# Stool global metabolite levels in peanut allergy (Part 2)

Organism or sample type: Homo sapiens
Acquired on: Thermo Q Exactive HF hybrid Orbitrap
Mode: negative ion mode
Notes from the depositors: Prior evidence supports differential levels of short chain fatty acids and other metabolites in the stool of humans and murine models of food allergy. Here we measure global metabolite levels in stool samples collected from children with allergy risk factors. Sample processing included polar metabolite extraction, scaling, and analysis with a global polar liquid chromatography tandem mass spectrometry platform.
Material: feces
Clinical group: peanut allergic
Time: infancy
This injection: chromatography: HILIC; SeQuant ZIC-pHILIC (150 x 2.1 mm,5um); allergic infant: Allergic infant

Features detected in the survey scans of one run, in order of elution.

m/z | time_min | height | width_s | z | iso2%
96.2267 | 4.22 | 5.3e4 | 15 | - | -
77.9438 | 4.22 | 4.3e4 | 20 | - | -
270.0705 | 4.24 | 8.2e4 | 10 | - | -
454.3254 | 4.24 | 7.1e4 | 12 | - | -
96.9686 | 4.24 | 6.7e4 | 9 | - | -
148.0429 | 4.24 | 5.4e4 | 18 | - | -
93.0335 | 4.27 | 2.6e5 | 32 | - | -
144.9750 | 4.27 | 2.1e5 | 20 | - | -
157.1228 | 4.27 | 1.7e5 | 10 | - | -
234.0803 | 4.27 | 1.7e5 | 45 | - | -
135.0164 | 4.27 | 1.7e5 | 10 | - | -
149.0602 | 4.27 | 1.2e5 | 17 | - | -
285.0551 | 4.27 | 1.1e5 | 44 | - | -
180.0151 | 4.27 | 9.3e4 | 27 | - | -
114.9355 | 4.27 | 7.7e4 | 9 | - | -
208.0974 | 4.27 | 6.9e4 | 29 | - | -
172.0571 | 4.27 | 6.6e4 | 6 | - | -
151.0397 | 4.27 | 5.8e4 | 6 | - | -
215.0920 | 4.27 | 5.6e4 | 13 | - | -
181.0501 | 4.27 | 5.5e4 | 18 | - | -
132.0741 | 4.29 | 1.6e5 | 10 | - | -
91.0389 | 4.29 | 1.6e5 | 19 | - | -
215.1397 | 4.29 | 1.3e5 | 56 | - | -
94.0287 | 4.29 | 9.5e4 | 12 | - | -
190.1019 | 4.29 | 9.4e4 | 9 | - | -
171.0655 | 4.29 | 9.1e4 | 23 | - | -
231.0509 | 4.29 | 7.9e4 | 7 | - | -
129.0185 | 4.29 | 7.7e4 | 19 | - | -
103.0665 | 4.29 | 7.5e4 | 26 | - | -
167.0705 | 4.29 | 7.3e4 | 6 | - | -
407.1347 | 4.29 | 7.2e4 | 21 | - | -
111.0190 | 4.29 | 7.2e4 | 15 | - | -
225.0763 | 4.29 | 6.1e4 | 10 | - | -
158.9244 | 4.29 | 5.8e4 | 7 | - | -
253.0720 | 4.29 | 5.7e4 | 13 | - | -
263.0675 | 4.29 | 5.6e4 | 9 | - | -
86.3651 | 4.29 | 4.4e4 | 15 | - | -
115.0756 | 4.31 | 1.1e5 | 24 | - | -
138.0553 | 4.31 | 8.4e4 | 10 | - | -
101.0962 | 4.34 | 1.7e5 | 7 | - | -
91.0701 | 4.34 | 1.6e5 | 19 | - | -
101.0497 | 4.34 | 9.9e4 | 14 | - | -
139.0222 | 4.34 | 7.8e4 | 8 | - | -
229.5829 | 4.34 | 7.6e4 | 10 | - | -
244.6145 | 4.34 | 7.4e4 | 6 | - | -
346.0211 | 4.34 | 6.1e4 | 8 | - | -
193.0532 | 4.34 | 5.8e4 | 16 | - | -
94.0288 | 4.37 | 1.5e5 | 23 | - | -
130.0867 | 4.37 | 1.2e5 | 7 | - | -
262.0599 | 4.37 | 6.1e4 | 19 | - | -
100.8190 | 4.39 | 2.1e5 | 20 | - | -
106.0400 | 4.39 | 1.2e5 | 11 | - | -
189.0381 | 4.39 | 9.5e4 | 35 | - | -
150.0014 | 4.39 | 6.2e4 | 10 | - | -
100.8379 | 4.39 | 5.0e4 | 22 | - | -
107.8829 | 4.39 | 4.7e4 | 11 | - | -
114.0549 | 4.39 | 4.5e4 | 21 | - | -
144.0447 | 4.41 | 1.0e5 | 20 | - | -
150.0303 | 4.41 | 6.7e4 | 16 | - | -
103.0640 | 4.43 | 3.3e5 | 31 | - | -
135.0155 | 4.43 | 1.6e5 | 11 | - | -
91.0383 | 4.43 | 1.2e5 | 15 | - | -
115.0756 | 4.43 | 1.2e5 | 10 | - | -
88.0393 | 4.43 | 1.0e5 | 100 | - | -
190.0062 | 4.43 | 9.7e4 | 41 | - | -
142.0501 | 4.43 | 5.8e4 | 6 | - | -
128.0345 | 4.43 | 5.4e4 | 12 | - | -
201.0149 | 4.43 | 5.1e4 | 22 | - | -
241.1192 | 4.43 | 5.0e4 | 11 | - | -
465.1896 | 4.43 | 4.9e4 | 5 | - | -
101.0792 | 4.45 | 2.6e5 | 6 | - | -
135.0722 | 4.45 | 1.4e5 | 18 | - | -
171.1384 | 4.45 | 9.2e4 | 12 | - | -
179.0279 | 4.45 | 8.7e4 | 16 | - | -
131.0342 | 4.45 | 6.6e4 | 13 | - | -
224.0594 | 4.45 | 6.3e4 | 10 | - | -
147.0655 | 4.45 | 6.1e4 | 22 | - | -
122.9667 | 4.45 | 4.9e4 | 8 | - | -
91.0697 | 4.47 | 1.4e5 | 31 | - | -
148.0398 | 4.47 | 1.1e5 | 20 | - | -
114.9353 | 4.47 | 7.6e4 | 10 | - | -
201.0399 | 4.47 | 5.3e4 | 19 | - | -
254.0538 | 4.47 | 5.0e4 | 22 | - | -
196.0101 | 4.49 | 1.4e5 | 19 | - | -
255.0799 | 4.49 | 6.8e4 | 7 | - | -
146.0240 | 4.49 | 6.8e4 | 7 | - | -
232.0906 | 4.49 | 6.8e4 | 6 | - | -
164.8994 | 4.49 | 6.2e4 | 12 | - | -
232.5950 | 4.49 | 6.0e4 | 14 | - | -
101.2822 | 4.49 | 5.4e4 | 13 | - | -
192.9806 | 4.49 | 5.3e4 | 10 | - | -
490.2405 | 4.49 | 5.0e4 | 17 | - | -
75.0076 | 4.51 | 7.7e4 | 10 | - | -
92.0207 | 4.51 | 5.2e4 | 15 | - | -
85.0284 | 4.51 | 5.0e4 | 8 | - | -
107.8807 | 4.51 | 4.8e4 | 7 | - | -
121.7880 | 4.51 | 4.3e4 | 19 | - | -
162.9024 | 4.53 | 8.5e4 | 9 | - | -
151.0229 | 4.53 | 6.3e4 | 7 | - | -
162.0846 | 4.53 | 6.2e4 | 10 | - | -
